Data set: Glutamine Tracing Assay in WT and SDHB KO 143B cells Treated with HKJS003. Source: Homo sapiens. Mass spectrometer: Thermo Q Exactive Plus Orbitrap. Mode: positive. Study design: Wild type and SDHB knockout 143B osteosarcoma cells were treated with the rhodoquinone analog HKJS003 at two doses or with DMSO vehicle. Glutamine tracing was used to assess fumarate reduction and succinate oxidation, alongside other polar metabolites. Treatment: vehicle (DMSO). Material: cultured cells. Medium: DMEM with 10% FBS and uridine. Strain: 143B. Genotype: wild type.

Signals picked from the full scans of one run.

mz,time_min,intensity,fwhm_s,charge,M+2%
95.050,7.51,3.3e4,10,-,-
186.076,7.54,7.0e4,22,-,-
287.060,7.54,6.2e4,12,-,-
212.104,7.54,6.2e4,36,-,-
183.086,7.54,4.6e4,12,-,-
313.108,7.54,4.2e4,17,-,-
314.105,7.54,3.8e4,13,-,-
366.140,7.56,8.9e4,16,-,-
264.108,7.56,6.6e4,13,-,-
304.087,7.59,7.5e4,14,-,-
280.163,7.59,4.3e4,27,-,-
111.044,7.59,3.9e4,13,-,-
743.096,7.61,7.0e4,13,-,-
154.980,7.61,4.1e4,14,-,-
366.082,7.61,3.4e4,9,-,-
450.048,7.63,2.0e5,12,-,-
552.060,7.63,1.5e5,10,1,66
605.064,7.63,1.5e5,10,-,-
181.038,7.63,1.2e5,12,-,-
156.984,7.63,1.1e5,29,-,-
607.060,7.63,1.1e5,13,-,-
741.098,7.63,8.7e4,10,-,-
344.041,7.63,8.6e4,12,-,-
739.102,7.63,8.4e4,12,-,-
79.229,7.63,7.7e4,10,-,-
397.045,7.63,6.4e4,10,-,-
79.451,7.63,6.4e4,10,-,-
612.184,7.63,6.2e4,46,-,-
556.055,7.63,6.1e4,9,-,-
158.981,7.63,5.0e4,19,-,-
232.044,7.63,4.9e4,10,-,-
745.092,7.63,3.9e4,9,-,-
141.066,7.63,3.6e4,20,-,-
737.105,7.63,3.6e4,6,-,-
474.086,7.63,3.4e4,12,-,-
165.102,7.63,2.7e4,10,-,-
285.047,7.66,3.5e5,13,-,-
719.058,7.66,3.3e5,13,-,-
342.044,7.66,3.1e5,13,-,-
391.054,7.66,3.1e5,13,-,-
